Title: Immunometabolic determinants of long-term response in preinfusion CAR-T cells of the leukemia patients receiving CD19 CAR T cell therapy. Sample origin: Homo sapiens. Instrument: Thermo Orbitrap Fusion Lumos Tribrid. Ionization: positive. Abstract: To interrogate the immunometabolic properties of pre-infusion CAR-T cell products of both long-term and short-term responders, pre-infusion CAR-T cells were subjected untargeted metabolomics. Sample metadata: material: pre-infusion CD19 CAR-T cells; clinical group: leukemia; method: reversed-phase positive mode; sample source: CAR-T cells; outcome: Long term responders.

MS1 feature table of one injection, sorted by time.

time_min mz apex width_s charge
10.37 308.295 1.9e5 4 -
10.37 199.098 1.6e5 2 -
10.38 113.071 1.1e6 4 -
10.38 211.169 3.6e5 4 -
10.38 121.101 2.2e5 15 -
10.38 227.164 1.7e5 5 -
10.39 173.132 1.3e6 3 1
10.39 208.170 1.2e6 4 1
10.39 191.143 1.1e6 3 1
10.39 198.185 1.1e6 4 -
10.39 163.148 7.2e5 4 1
10.39 118.065 4.6e5 4 -
10.39 124.052 3.8e5 2 -
10.39 193.159 3.7e5 3 -
10.39 175.148 3.0e5 3 -
10.39 109.101 2.1e5 4 -
10.40 131.085 2.6e5 3 -
10.40 408.309 2.4e5 3 -
10.40 149.132 1.8e5 5 -
10.40 368.316 1.7e5 4 -
10.41 325.292 7.5e5 22 -
10.41 683.348 6.3e5 2 1
10.41 380.352 6.1e5 3 1
10.41 214.180 2.0e5 5 -
10.41 467.355 1.8e5 21 -
10.42 202.087 2.3e5 3 -
10.43 512.468 7.6e5 7 1
10.43 804.548 6.9e5 4 1
10.43 1074.305 3.8e5 11 -
10.43 256.131 2.9e5 10 -
10.43 586.438 2.2e5 6 -
10.43 205.120 2.0e5 10 -
10.43 847.758 1.7e5 8 -
10.43 549.488 1.6e5 8 -
10.45 459.266 2.3e5 3 -
10.45 169.145 1.7e5 4 -
10.45 193.145 1.7e5 9 -
10.47 165.113 1.4e6 6 -
10.47 169.108 1.2e6 2 -
10.47 138.102 1.2e6 5 -
10.47 190.109 1.2e6 6 1
10.47 178.109 1.1e6 6 -
10.47 128.082 1.0e6 2 -
10.47 177.113 1.0e6 6 -
10.47 176.093 1.0e6 6 -
10.47 150.103 9.8e5 6 -
10.47 204.124 8.5e5 6 -
10.47 170.092 6.0e5 3 -
10.47 181.108 5.4e5 4 -
10.47 229.120 5.1e5 6 -
10.47 154.097 4.9e5 5 -
10.47 203.104 4.9e5 6 -
10.47 231.135 4.9e5 6 -
10.47 139.098 4.6e5 6 -
10.47 206.140 4.6e5 6 -
10.47 200.093 4.3e5 4 -
10.47 126.066 4.1e5 6 -
10.47 152.082 4.0e5 5 -
10.47 164.118 3.9e5 5 -
10.47 215.104 3.9e5 6 -
10.47 195.088 3.5e5 5 -
10.47 164.093 3.4e5 4 -
10.47 208.119 3.4e5 4 -
10.47 241.120 3.2e5 4 -
10.47 218.140 3.1e5 6 -
10.47 206.104 3.1e5 6 -
10.47 187.098 3.1e5 7 -
10.47 219.135 3.0e5 17 -
10.47 144.077 3.0e5 3 -
10.47 193.108 2.9e5 8 -
10.47 174.077 2.9e5 7 -
10.47 181.159 2.8e5 4 -
10.47 258.146 2.6e5 11 -
10.47 245.151 2.6e5 4 -
10.47 135.079 2.5e5 5 -
10.47 191.093 2.4e5 7 -
10.47 212.237 2.4e5 9 -
10.47 227.104 2.3e5 7 -
10.47 146.071 2.3e5 10 -
10.47 233.115 2.3e5 3 -
10.47 255.135 2.1e5 22 -
10.47 166.109 2.1e5 2 -
10.47 177.077 2.1e5 6 -
10.47 194.104 2.1e5 9 -
10.47 162.077 2.0e5 8 -
10.47 168.113 1.8e5 4 -
10.47 232.119 1.8e5 16 -
10.47 222.135 1.8e5 9 -
10.47 205.145 1.7e5 9 -
10.47 183.124 1.7e5 5 -
10.48 161.082 1.3e6 4 -
10.48 179.093 9.6e5 3 -
10.48 175.098 8.9e5 4 -
10.48 148.087 6.6e5 7 -
10.48 188.093 6.4e5 6 -
10.48 134.071 6.3e5 6 -
10.48 138.066 5.3e5 6 -
10.48 167.093 4.9e5 6 -
10.48 189.114 4.9e5 6 -
10.48 216.124 4.6e5 4 -
10.48 135.066 4.3e5 17 -
10.48 165.077 4.2e5 4 -
10.48 243.135 4.1e5 9 -
10.48 120.056 4.1e5 6 -
10.48 129.066 3.8e5 8 -
10.48 214.109 3.7e5 4 -
10.48 183.088 3.3e5 3 -
10.48 220.119 2.8e5 7 -
10.48 270.146 2.7e5 9 -
10.48 173.082 2.6e5 10 -
10.48 160.087 2.5e5 12 -
10.48 230.140 2.2e5 9 -
10.48 159.066 2.1e5 10 -
10.48 205.108 1.6e5 5 -
10.49 244.246 1.3e6 21 1
10.49 286.256 1.3e6 23 1
10.49 455.335 2.8e5 3 -
10.49 245.230 1.9e5 17 -
10.49 227.219 1.7e5 9 -
10.50 270.261 3.4e5 21 -
10.51 130.159 1.1e6 44 -
10.51 178.286 6.7e5 4 -
10.51 656.987 5.9e5 5 2
10.51 667.977 4.7e5 5 2
10.51 257.151 1.9e5 13 -
10.51 114.073 1.9e5 21 -
10.52 622.248 5.6e5 5 1
10.52 1312.964 1.7e5 5 -
10.53 123.079 1.4e6 9 -
10.53 139.074 5.5e5 2 -
10.53 178.283 4.1e5 5 -
10.53 710.395 2.8e5 2 -
10.53 125.084 2.6e5 4 -
10.53 1004.651 2.4e5 3 1
10.53 282.146 1.9e5 14 -
10.54 637.306 6.9e5 3 1
10.54 115.123 6.7e5 32 -
10.54 654.332 6.1e5 3 1
10.54 334.311 3.0e5 7 -
10.54 657.990 2.0e5 7 -
10.55 169.108 5.7e5 2 -
10.56 138.102 7.8e5 2 -
10.59 453.219 2.3e5 4 1
10.60 122.071 1.5e6 3 -
10.61 138.102 1.2e6 3 -
10.61 162.102 3.2e5 7 -
10.61 121.076 2.4e5 3 -
10.62 338.342 1.3e6 7 1
10.62 450.379 4.5e5 4 1
10.62 191.129 3.8e5 3 -
10.62 483.405 3.2e5 3 -
10.62 284.240 3.1e5 3 -
10.62 384.347 2.1e5 4 -
10.62 444.264 1.7e5 4 -
10.63 415.342 1.3e6 4 1
10.63 341.305 4.3e5 4 1
10.65 722.553 3.1e5 11 2
10.66 930.424 1.7e5 7 -
10.66 1149.072 1.6e5 6 -
10.67 512.468 1.3e6 4 1
10.67 192.124 1.2e6 3 -
10.67 486.452 5.3e5 3 -
10.67 212.237 4.4e5 2 -
10.67 169.108 4.2e5 4 -
10.67 123.067 2.9e5 5 -
10.67 133.076 2.3e5 4 -
10.67 242.115 2.3e5 3 -
10.68 849.774 5.5e5 6 -
10.68 575.504 5.0e5 6 -
10.68 578.523 3.8e5 6 -
10.68 846.755 3.4e5 17 -
10.68 927.841 3.1e5 16 -
10.68 873.758 2.8e5 11 -
10.68 619.529 2.3e5 6 -
10.68 604.538 2.2e5 6 -
10.68 706.369 1.9e5 27 1
10.68 908.788 1.8e5 24 1
10.68 918.811 1.7e5 10 1
10.68 912.817 1.6e5 27 -
10.69 124.052 4.2e5 6 -
10.69 679.448 1.9e5 5 1
10.70 423.384 2.3e5 4 -
10.70 689.493 1.6e5 3 -
10.71 352.340 2.5e5 5 -
10.71 124.092 1.6e5 5 -
10.72 577.519 1.1e6 6 -
10.72 848.770 9.1e5 6 -
10.72 910.807 7.2e5 17 1
10.72 601.520 6.2e5 6 1
10.72 850.784 5.9e5 6 1
10.72 892.795 5.7e5 11 1
10.72 851.252 5.5e5 6 -
10.72 603.535 5.3e5 6 -
10.72 890.780 5.2e5 16 1
10.72 686.007 5.1e5 6 2
10.72 926.838 4.6e5 19 -
10.72 123.080 4.5e5 6 -
10.72 696.998 4.3e5 4 2
10.72 780.388 3.9e5 32 -
10.72 854.406 3.9e5 23 1
10.72 1000.287 3.9e5 6 -
10.72 903.820 3.4e5 15 -
10.72 551.504 3.4e5 10 -
10.72 822.755 3.1e5 6 1
10.72 617.514 3.0e5 6 1
10.72 901.804 3.0e5 6 -
10.72 591.499 2.9e5 9 -
10.72 667.480 2.7e5 3 2
10.72 576.507 2.7e5 6 -
10.72 857.759 2.7e5 11 -
10.72 950.635 2.7e5 3 -
10.72 872.770 2.6e5 17 -
10.72 782.387 2.4e5 6 -
10.72 966.630 2.2e5 3 -
10.72 1150.076 2.1e5 7 -
10.72 1149.325 2.1e5 8 1
10.72 605.550 1.9e5 10 -
10.72 907.775 1.8e5 11 -
10.72 554.463 1.7e5 2 -
10.72 308.026 1.6e5 6 -
10.72 934.806 1.6e5 29 -
10.72 549.488 1.6e5 9 -
10.72 1076.304 1.6e5 18 -
10.72 906.773 1.6e5 5 -
10.73 124.052 4.1e5 8 -
10.76 623.453 2.2e5 3 2
10.77 341.305 3.1e5 4 -
10.78 601.440 2.0e5 3 2
10.80 579.427 2.2e5 3 2
10.82 178.283 4.1e5 5 -
10.82 557.414 2.0e5 4 2
10.83 621.311 1.5e6 3 1
10.83 355.070 1.2e6 5 1
10.83 371.101 1.2e6 5 1
10.83 445.120 5.2e5 5 1
10.83 638.337 4.3e5 3 1
10.83 223.064 3.1e5 5 -
10.83 694.400 2.8e5 3 1
10.83 248.059 2.5e5 5 -
10.83 643.293 1.7e5 4 -
10.84 535.401 1.9e5 3 2
10.86 124.052 4.0e5 3 -
10.86 429.089 3.7e5 5 1
10.86 366.373 2.0e5 6 -
10.87 924.270 1.1e6 10 1
10.87 950.635 2.6e5 3 1
10.87 519.405 1.8e5 5 -
10.87 513.388 1.6e5 3 2
10.88 128.118 5.3e5 2 -
10.89 111.092 1.5e6 5 1
10.89 112.087 1.4e6 3 -
10.89 175.098 1.4e6 2 -
10.89 138.102 1.3e6 2 -
10.89 125.090 1.3e6 4 -
10.89 179.093 9.6e5 4 -
10.89 148.087 8.6e5 2 -
10.89 134.071 8.4e5 2 -
10.89 189.114 6.4e5 2 -
10.89 200.093 5.1e5 2 -
10.89 162.102 5.0e5 2 -
10.89 152.082 5.0e5 2 -
10.89 120.056 4.8e5 2 -
10.89 139.074 4.8e5 2 -
10.89 181.108 4.5e5 2 -
10.89 156.077 4.2e5 2 -
10.89 160.087 3.9e5 3 -
10.89 173.082 3.8e5 2 -
10.89 135.079 3.7e5 7 -
10.89 147.067 3.5e5 2 -
10.89 123.092 3.4e5 4 -
10.89 108.056 3.3e5 3 -
10.89 146.071 2.8e5 3 -
10.89 201.113 2.7e5 3 -
10.89 228.125 2.5e5 2 -
10.89 135.092 2.4e5 4 -
10.89 132.056 2.4e5 3 -
10.89 133.076 2.4e5 3 -
10.89 119.060 2.4e5 4 -
10.89 160.074 2.2e5 2 -
10.89 164.082 2.0e5 3 -
10.89 199.098 1.9e5 3 -
10.89 123.075 1.9e5 3 -
10.89 174.103 1.8e5 3 -
10.90 931.793 5.5e5 20 1
10.90 124.052 3.3e5 2 -
10.91 747.593 3.2e5 4 -
10.91 381.298 1.8e5 3 -
10.93 217.120 1.3e6 2 -
10.93 341.305 5.9e5 4 1
10.93 359.316 3.4e5 4 -
10.93 395.277 4.6e5 3 -
10.95 685.436 1.3e6 9 1
10.95 124.052 3.4e5 3 -
10.97 112.087 9.4e5 4 -
10.97 793.528 5.3e5 8 -
10.97 715.028 3.1e5 4 2
10.97 553.390 2.8e5 4 -
10.97 747.523 2.4e5 7 -
10.97 720.512 2.2e5 7 -
10.98 125.090 1.1e6 2 -
10.98 654.452 9.1e5 3 1
10.98 115.123 5.8e5 3 -
10.98 726.019 2.3e5 8 2
10.99 531.408 3.5e5 5 -
11.00 721.507 1.3e6 9 1
11.00 706.496 1.0e6 8 1
11.00 607.391 1.0e6 8 1
11.00 284.295 6.1e5 3 1
11.00 114.091 5.6e5 44 -
11.00 146.980 5.0e5 62 -
11.00 124.052 3.5e5 4 -
11.01 708.510 5.0e5 8 1
11.01 551.329 3.1e5 8 1
11.01 744.584 1.8e5 3 -
11.01 293.284 1.8e5 4 -
11.02 190.109 9.5e5 11 -
11.02 178.285 6.4e5 3 -
11.02 200.093 5.3e5 7 -
11.02 139.098 3.0e5 33 -
11.02 124.090 2.3e5 7 -
11.02 218.104 2.1e5 15 -
11.02 205.108 1.7e5 6 -
11.02 282.146 1.6e5 15 -
11.03 794.531 2.5e5 8 -
11.03 203.129 1.8e5 7 -
11.04 700.557 2.6e5 4 1
11.04 495.266 1.6e5 9 -
11.04 738.550 5.2e5 8 -
11.05 138.102 1.3e6 12 1
11.05 179.093 1.0e6 7 -
11.05 167.093 6.8e5 3 -
11.05 139.074 6.0e5 2 -
11.05 165.077 5.6e5 7 -
11.05 170.092 3.9e5 6 -
11.05 183.088 3.4e5 6 -
11.05 115.050 3.0e5 13 -
11.05 149.095 2.9e5 5 -
11.05 270.146 2.3e5 7 -
11.05 176.106 2.0e5 8 -
11.05 142.061 2.0e5 12 -
11.05 162.090 1.9e5 9 -
11.06 656.531 3.7e5 4 1
11.07 475.297 1.8e5 18 -
11.11 934.640 5.3e5 3 1
11.11 612.505 3.0e5 4 1
11.11 548.928 1.7e5 7 -
11.12 915.762 5.9e5 17 1
11.12 319.300 3.6e5 4 -
11.12 568.479 3.3e5 4 1
11.12 943.793 2.2e5 6 1
11.12 913.744 2.1e5 7 1
11.12 939.761 1.7e5 19 1
11.13 881.756 4.7e5 9 1
11.13 879.741 4.4e5 10 1
11.13 895.735 3.8e5 20 1
11.13 751.573 2.3e5 6 2
11.13 941.777 1.9e5 15 1
11.13 853.725 1.9e5 7 1
11.13 855.740 1.8e5 8 1
11.14 112.087 1.3e6 3 -
11.14 897.750 4.9e5 17 1
11.14 524.452 2.3e5 3 -
11.15 113.071 1.4e6 4 -
11.15 548.427 3.2e5 6 -
11.15 214.253 2.4e5 71 -
11.15 871.735 1.7e5 15 -
11.15 160.074 1.6e5 10 -
11.16 149.023 8.8e5 4 -
11.17 480.426 1.7e5 3 -
11.19 124.087 1.5e6 4 -
11.22 473.318 2.9e5 3 -
11.22 486.452 2.7e5 3 -
11.22 212.237 2.3e5 2 -
11.22 484.437 1.8e5 9 -
11.22 167.118 1.6e5 31 -
11.22 202.089 1.6e5 6 -
11.23 113.071 1.5e6 3 -
11.23 192.124 1.0e6 4 -
11.23 998.288 6.3e5 16 1
11.23 169.108 3.4e5 2 -
11.23 227.104 2.1e5 9 -
11.23 124.092 2.0e5 6 -
11.23 755.040 2.0e5 3 2
11.23 195.088 1.8e5 14 -
11.23 191.093 1.8e5 4 -
11.23 744.050 1.6e5 10 2
11.24 175.098 6.9e5 6 -
11.24 148.087 6.0e5 15 -
11.24 200.093 4.6e5 5 -
11.24 152.082 3.7e5 18 -
11.24 187.098 3.2e5 9 -
11.24 162.102 2.9e5 10 -
11.24 173.082 2.9e5 9 -
11.24 214.109 2.7e5 11 -
11.24 147.067 2.1e5 4 -
11.24 159.066 2.1e5 4 -
11.24 177.077 2.1e5 9 -
11.24 174.103 1.9e5 3 -
11.24 133.076 1.7e5 10 -
11.25 138.102 1.1e6 6 1
